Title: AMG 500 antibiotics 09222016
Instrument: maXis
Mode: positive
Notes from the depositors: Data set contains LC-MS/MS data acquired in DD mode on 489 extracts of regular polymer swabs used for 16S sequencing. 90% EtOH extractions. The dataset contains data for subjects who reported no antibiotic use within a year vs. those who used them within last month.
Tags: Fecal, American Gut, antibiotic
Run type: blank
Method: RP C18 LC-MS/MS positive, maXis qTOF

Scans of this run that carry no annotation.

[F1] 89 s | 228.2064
1. 74.951 : 0.14
2. 82.064 : 0.11
3. 84.962 : 0.09
4. 97.967 : 0.11
5. 114.972 : 0.62
6. 118.942 : 0.20
7. 119.974 : 0.14
8. 123.944 : 0.12
9. 127.975 : 0.12
10. 128.951 : 0.38
11. 131.972 : 0.32
12. 136.954 : 0.19
13. 137.096 : 0.15
14. 142.944 : 0.15
15. 142.968 : 0.17
16. 145.929 : 0.11
17. 146.964 : 0.14
18. 152.953 : 0.18
19. 153.949 : 0.22
20. 154.964 : 0.11
21. 155.975 : 0.10
22. 157.077 : 0.15
23. 159.973 : 0.12
24. 163.937 : 0.18
25. 169.119 : 0.14
26. 173.982 : 0.11
27. 176.896 : 0.14
28. 181.952 : 0.83
29. 182.943 : 0.13
30. 186.956 : 1.00
31. 193.156 : 0.11
32. 200.923 : 0.14
33. 204.964 : 0.64
34. 207.052 : 0.11
35. 215.067 : 0.20
36. 223.937 : 0.14

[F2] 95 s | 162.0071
1. 84.079 : 0.06
2. 97.065 : 0.23
3. 116.971 : 0.15
4. 117.017 : 0.08
5. 118.968 : 0.15
6. 119.974 : 0.14
7. 120.960 : 0.18
8. 127.074 : 0.13
9. 132.966 : 0.13
10. 134.011 : 0.14
11. 135.009 : 0.14
12. 138.955 : 0.10
13. 145.076 : 1.00
14. 150.062 : 0.12
15. 156.133 : 0.11

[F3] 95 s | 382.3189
1. 109.106 : 0.03
2. 156.138 : 0.32
3. 167.021 : 0.04
4. 183.149 : 1.00
5. 184.153 : 0.21
6. 201.068 : 0.03
7. 202.127 : 0.04
8. 205.136 : 0.06
9. 247.940 : 0.03
10. 293.693 : 0.03
11. 299.370 : 0.04
12. 313.216 : 0.03
13. 334.960 : 0.03
14. 359.181 : 0.04
15. 376.766 : 0.03

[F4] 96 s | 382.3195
1. 84.962 : 0.05
2. 131.084 : 0.04
3. 156.141 : 0.27
4. 157.138 : 0.09
5. 182.834 : 0.04
6. 183.148 : 1.00
7. 184.152 : 0.21
8. 185.834 : 0.03
9. 186.994 : 0.04
10. 203.025 : 0.03
11. 220.135 : 0.03
12. 274.083 : 0.04
13. 284.352 : 0.05
14. 293.200 : 0.06
15. 331.225 : 0.09
16. 351.387 : 0.04
17. 355.187 : 0.04
18. 375.734 : 0.04
19. 380.242 : 0.03

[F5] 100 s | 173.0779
1. 80.947 : 0.04
2. 82.066 : 0.04
3. 84.079 : 0.03
4. 84.962 : 0.05
5. 90.904 : 0.03
6. 97.992 : 0.09
7. 102.948 : 0.03
8. 120.026 : 0.04
9. 122.019 : 0.03
10. 125.964 : 0.02
11. 128.005 : 0.03
12. 131.932 : 0.03
13. 131.953 : 0.03
14. 132.002 : 0.03
15. 134.009 : 0.02
16. 134.971 : 0.03
17. 136.067 : 0.06
18. 136.159 : 0.03
19. 137.042 : 0.03
20. 139.015 : 0.03
21. 143.907 : 0.03
22. 144.955 : 0.02
23. 145.076 : 0.23
24. 147.030 : 0.03
25. 148.978 : 0.04
26. 149.937 : 0.03
27. 149.979 : 0.03
28. 150.011 : 0.10
29. 150.076 : 0.10
30. 152.922 : 0.04
31. 154.077 : 0.07
32. 154.959 : 0.03
33. 161.067 : 0.06
34. 163.029 : 0.02
35. 167.971 : 0.03
36. 173.078 : 1.00

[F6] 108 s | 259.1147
1. 169.930 : 0.05
2. 187.137 : 0.07
3. 187.938 : 0.04
4. 188.935 : 0.03
5. 195.140 : 0.06
6. 204.941 : 0.04
7. 219.903 : 0.04
8. 234.957 : 0.05
9. 236.813 : 0.03
10. 237.752 : 0.02
11. 241.117 : 0.04
12. 241.160 : 0.05
13. 243.174 : 0.03
14. 243.930 : 0.05
15. 252.969 : 0.02
16. 257.255 : 0.07
17. 259.114 : 1.00

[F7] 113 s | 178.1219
1. 84.958 : 0.14
2. 97.006 : 0.11
3. 107.948 : 0.10
4. 120.978 : 0.13
5. 125.983 : 0.14
6. 128.956 : 0.17
7. 135.939 : 0.18
8. 149.020 : 0.14
9. 154.942 : 0.17
10. 155.971 : 0.13
11. 158.964 : 0.12
12. 164.971 : 0.12
13. 166.076 : 0.15
14. 167.024 : 0.28
15. 178.121 : 1.00

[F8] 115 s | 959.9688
1. 190.008 : 0.10
2. 231.903 : 0.11
3. 250.906 : 0.11
4. 276.820 : 0.20
5. 289.869 : 0.19
6. 342.917 : 0.10
7. 357.917 : 0.12
8. 401.176 : 0.07
9. 401.780 : 0.13
10. 510.286 : 0.08
11. 522.677 : 0.10
12. 526.743 : 0.09
13. 586.652 : 0.08
14. 593.934 : 0.10
15. 600.432 : 0.04
16. 643.721 : 0.07
17. 661.670 : 0.14
18. 686.808 : 0.10
19. 752.136 : 0.11
20. 825.966 : 0.08
21. 829.971 : 0.07
22. 841.522 : 0.10
23. 957.994 : 1.00

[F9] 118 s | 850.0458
1. 182.968 : 0.03
2. 212.916 : 0.05
3. 243.940 : 0.07
4. 245.937 : 0.16
5. 246.931 : 0.04
6. 250.911 : 0.03
7. 269.936 : 0.03
8. 299.932 : 0.05
9. 317.939 : 0.04
10. 319.937 : 0.09
11. 321.922 : 0.03
12. 451.954 : 0.05
13. 459.999 : 0.03
14. 523.957 : 0.03
15. 543.956 : 0.08
16. 563.971 : 0.04
17. 635.981 : 0.06
18. 675.994 : 0.10
19. 682.714 : 0.03
20. 693.983 : 0.05
21. 807.780 : 0.04
22. 807.999 : 1.00
23. 809.007 : 0.18
24. 850.049 : 0.13

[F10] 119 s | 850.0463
1. 175.989 : 0.12
2. 179.989 : 0.03
3. 185.953 : 0.06
4. 208.960 : 0.03
5. 228.918 : 0.03
6. 245.933 : 0.21
7. 246.920 : 0.07
8. 265.944 : 0.03
9. 303.031 : 0.05
10. 317.938 : 0.03
11. 319.930 : 0.06
12. 329.944 : 0.03
13. 339.921 : 0.03
14. 341.889 : 0.04
15. 344.955 : 0.03
16. 359.947 : 0.08
17. 404.909 : 0.03
18. 411.937 : 0.04
19. 431.375 : 0.03
20. 431.948 : 0.07
21. 523.960 : 0.05
22. 542.620 : 0.03
23. 543.958 : 0.14
24. 563.980 : 0.05
25. 583.209 : 0.03
26. 594.444 : 0.05
27. 651.748 : 0.04
28. 663.866 : 0.03
29. 675.987 : 0.07
30. 676.979 : 0.05
31. 737.845 : 0.04
32. 790.009 : 0.04
33. 800.648 : 0.03
34. 808.003 : 1.00
35. 809.014 : 0.06
36. 850.052 : 0.18

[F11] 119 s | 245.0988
1. 81.069 : 0.04
2. 114.972 : 0.08
3. 132.997 : 0.09
4. 146.968 : 0.11
5. 154.022 : 0.08
6. 175.053 : 0.05
7. 176.995 : 0.07
8. 184.957 : 0.10
9. 202.060 : 0.09
10. 205.134 : 0.20
11. 207.118 : 0.11
12. 245.098 : 1.00

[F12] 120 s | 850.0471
1. 155.980 : 0.07
2. 162.963 : 0.05
3. 182.971 : 0.03
4. 183.955 : 0.06
5. 210.916 : 0.03
6. 227.918 : 0.03
7. 238.961 : 0.04
8. 244.921 : 0.05
9. 245.933 : 0.08
10. 247.941 : 0.04
11. 248.912 : 0.04
12. 250.917 : 0.04
13. 256.964 : 0.06
14. 263.945 : 0.04
15. 268.928 : 0.03
16. 309.977 : 0.04
17. 319.935 : 0.06
18. 328.970 : 0.05
19. 337.955 : 0.07
20. 342.921 : 0.03
21. 359.937 : 0.05
22. 454.942 : 0.03
23. 482.967 : 0.03
24. 495.976 : 0.05
25. 563.963 : 0.05
26. 569.789 : 0.04
27. 592.010 : 0.04
28. 673.641 : 0.03
29. 675.979 : 0.12
30. 676.990 : 0.04
31. 693.992 : 0.07
32. 749.865 : 0.03
33. 770.844 : 0.04
34. 808.000 : 1.00
35. 809.002 : 0.31
36. 850.051 : 0.12

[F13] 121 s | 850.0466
1. 227.926 : 0.03
2. 235.975 : 0.04
3. 247.927 : 0.03
4. 250.940 : 0.04
5. 348.974 : 0.04
6. 411.938 : 0.03
7. 543.961 : 0.04
8. 545.109 : 0.03
9. 583.966 : 0.03
10. 675.977 : 0.05
11. 808.001 : 1.00
12. 809.002 : 0.17
13. 850.045 : 0.12

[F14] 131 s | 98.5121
1. 81.035 : 0.06
2. 87.003 : 0.61
3. 90.949 : 0.06
4. 95.012 : 0.06
5. 95.989 : 0.09
6. 96.010 : 1.00

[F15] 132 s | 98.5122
1. 86.006 : 0.05
2. 87.006 : 0.44
3. 88.021 : 0.06
4. 96.010 : 1.00
5. 97.010 : 0.11

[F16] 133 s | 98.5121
1. 78.002 : 0.09
2. 86.005 : 0.08
3. 87.005 : 0.76
4. 87.046 : 0.09
5. 88.024 : 0.09
6. 90.947 : 0.08
7. 96.009 : 1.00
8. 97.004 : 0.09

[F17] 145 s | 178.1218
1. 78.968 : 0.07
2. 85.099 : 0.09
3. 91.056 : 0.19
4. 107.070 : 0.07
5. 119.043 : 0.08
6. 124.965 : 0.07
7. 130.967 : 0.08
8. 135.944 : 0.05
9. 138.963 : 0.05
10. 146.952 : 0.12
11. 149.014 : 0.07
12. 155.969 : 0.06
13. 167.019 : 0.05
14. 167.052 : 0.12
15. 172.944 : 0.08
16. 178.125 : 1.00

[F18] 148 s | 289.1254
1. 90.975 : 0.04
2. 96.919 : 0.04
3. 97.100 : 0.09
4. 112.048 : 0.06
5. 135.010 : 0.08
6. 151.978 : 0.07
7. 159.114 : 0.10
8. 180.903 : 0.09
9. 193.119 : 0.06
10. 201.185 : 0.08
11. 204.955 : 0.10
12. 205.012 : 0.05
13. 212.172 : 0.07
14. 237.907 : 0.05
15. 246.990 : 0.13
16. 247.079 : 0.09
17. 255.916 : 0.06
18. 260.911 : 0.07
19. 287.090 : 0.10
20. 289.128 : 1.00

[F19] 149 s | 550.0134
1. 115.958 : 0.21
2. 116.987 : 0.17
3. 117.963 : 0.14
4. 130.053 : 0.16
5. 133.970 : 1.00
6. 167.023 : 0.15
7. 183.952 : 0.13
8. 217.052 : 0.18
9. 229.927 : 0.14
10. 243.035 : 0.15
11. 244.933 : 0.14
12. 247.937 : 0.20
13. 261.159 : 0.15
14. 267.010 : 0.25
15. 316.805 : 0.12
16. 321.857 : 0.13
17. 321.930 : 0.24
18. 342.915 : 0.20
19. 345.082 : 0.21
20. 349.033 : 0.17
21. 350.979 : 0.13
22. 376.008 : 0.13
23. 403.478 : 0.15
24. 431.958 : 0.11
25. 451.868 : 0.13
26. 462.967 : 0.25
27. 466.291 : 0.12
28. 496.465 : 0.16
29. 508.787 : 0.13
30. 508.959 : 0.14
31. 515.483 : 0.12
32. 526.998 : 0.41
33. 529.513 : 0.15
34. 536.993 : 0.15
35. 537.523 : 0.13
36. 547.018 : 0.21

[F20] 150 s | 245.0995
1. 84.075 : 0.10
2. 116.986 : 0.11
3. 118.002 : 0.14
4. 167.030 : 0.15
5. 174.897 : 0.06
6. 175.019 : 0.06
7. 178.115 : 0.09
8. 184.967 : 0.13
9. 222.979 : 0.11
10. 226.192 : 0.14
11. 233.911 : 0.09
12. 233.964 : 0.13
13. 245.101 : 1.00

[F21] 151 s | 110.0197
1. 87.005 : 0.71
2. 95.011 : 0.24
3. 96.010 : 1.00
4. 104.015 : 0.08
5. 104.994 : 0.12
6. 105.013 : 0.05

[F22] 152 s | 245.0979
1. 103.095 : 0.09
2. 113.963 : 0.07
3. 169.003 : 0.10
4. 189.128 : 0.09
5. 221.903 : 0.14
6. 222.793 : 0.08
7. 226.180 : 0.08
8. 239.041 : 0.03
9. 245.097 : 1.00

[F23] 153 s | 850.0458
1. 85.101 : 0.03
2. 105.055 : 0.03
3. 212.921 : 0.04
4. 216.950 : 0.03
5. 227.935 : 0.03
6. 236.962 : 0.05
7. 245.937 : 0.05
8. 339.962 : 0.03
9. 354.974 : 0.04
10. 398.246 : 0.03
11. 483.367 : 0.04
12. 543.962 : 0.03
13. 563.953 : 0.04
14. 582.103 : 0.03
15. 596.452 : 0.03
16. 655.982 : 0.03
17. 675.969 : 0.09
18. 773.574 : 0.03
19. 787.987 : 0.04
20. 807.998 : 1.00
21. 809.012 : 0.20

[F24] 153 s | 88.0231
1. 87.007 : 0.39
2. 88.077 : 1.00

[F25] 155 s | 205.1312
1. 84.964 : 0.06
2. 119.000 : 0.05
3. 142.969 : 0.06
4. 148.976 : 0.05
5. 150.960 : 0.10
6. 178.064 : 0.08
7. 178.121 : 0.16
8. 178.963 : 0.08
9. 181.949 : 0.08
10. 182.094 : 0.06
11. 196.133 : 0.05
12. 205.134 : 1.00

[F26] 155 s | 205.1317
1. 105.936 : 0.06
2. 147.083 : 0.05
3. 163.942 : 0.11
4. 166.987 : 0.06
5. 169.097 : 0.07
6. 169.159 : 0.06
7. 178.123 : 0.48
8. 179.013 : 0.09
9. 196.127 : 0.03
10. 199.016 : 0.04
11. 205.128 : 1.00

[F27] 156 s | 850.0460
1. 230.929 : 0.04
2. 243.945 : 0.05
3. 245.933 : 0.09
4. 246.917 : 0.05
5. 247.930 : 0.03
6. 248.921 : 0.05
7. 254.969 : 0.07
8. 276.970 : 0.04
9. 316.031 : 0.03
10. 319.933 : 0.05
11. 348.858 : 0.04
12. 359.942 : 0.07
13. 451.959 : 0.04
14. 543.966 : 0.04
15. 563.963 : 0.04
16. 675.990 : 0.12
17. 676.987 : 0.04
18. 693.996 : 0.06
19. 702.460 : 0.03
20. 789.991 : 0.03
21. 808.003 : 1.00
22. 809.002 : 0.12
23. 850.042 : 0.14

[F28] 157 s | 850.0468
1. 175.991 : 0.04
2. 185.945 : 0.04
3. 198.960 : 0.03
4. 229.953 : 0.03
5. 243.934 : 0.05
6. 245.937 : 0.06
7. 263.949 : 0.04
8. 289.871 : 0.03
9. 290.001 : 0.05
10. 357.948 : 0.05
11. 563.973 : 0.04
12. 622.572 : 0.04
13. 655.975 : 0.04
14. 675.982 : 0.13
15. 676.975 : 0.03
16. 693.989 : 0.05
17. 807.999 : 1.00
18. 808.607 : 0.03
19. 809.001 : 0.18
20. 850.053 : 0.22

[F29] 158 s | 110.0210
1. 82.996 : 0.08
2. 86.009 : 0.09
3. 87.003 : 0.49
4. 90.943 : 0.06
5. 96.009 : 1.00
6. 98.014 : 0.10
7. 99.011 : 0.07
8. 105.014 : 0.14
9. 110.017 : 0.05

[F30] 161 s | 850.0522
1. 175.990 : 0.03
2. 185.944 : 0.06
3. 187.947 : 0.03
4. 214.084 : 0.04
5. 227.926 : 0.11
6. 232.923 : 0.05
7. 243.939 : 0.09
8. 245.004 : 0.03
9. 245.938 : 0.20
10. 248.913 : 0.04
11. 266.926 : 0.03
12. 314.146 : 0.04
13. 317.933 : 0.04
14. 319.934 : 0.09
15. 330.981 : 0.04
16. 334.095 : 0.03
17. 375.977 : 0.05
18. 383.154 : 0.04
19. 453.954 : 0.03
20. 487.013 : 0.03
21. 508.800 : 0.03
22. 543.953 : 0.07
23. 561.973 : 0.03
24. 563.969 : 0.08
25. 564.959 : 0.04
26. 650.715 : 0.04
27. 675.911 : 0.04
28. 675.984 : 0.15
29. 781.151 : 0.03
30. 807.802 : 0.04
31. 807.915 : 0.03
32. 808.002 : 1.00
33. 809.004 : 0.15
34. 824.293 : 0.03
35. 830.080 : 0.03
36. 850.061 : 0.07
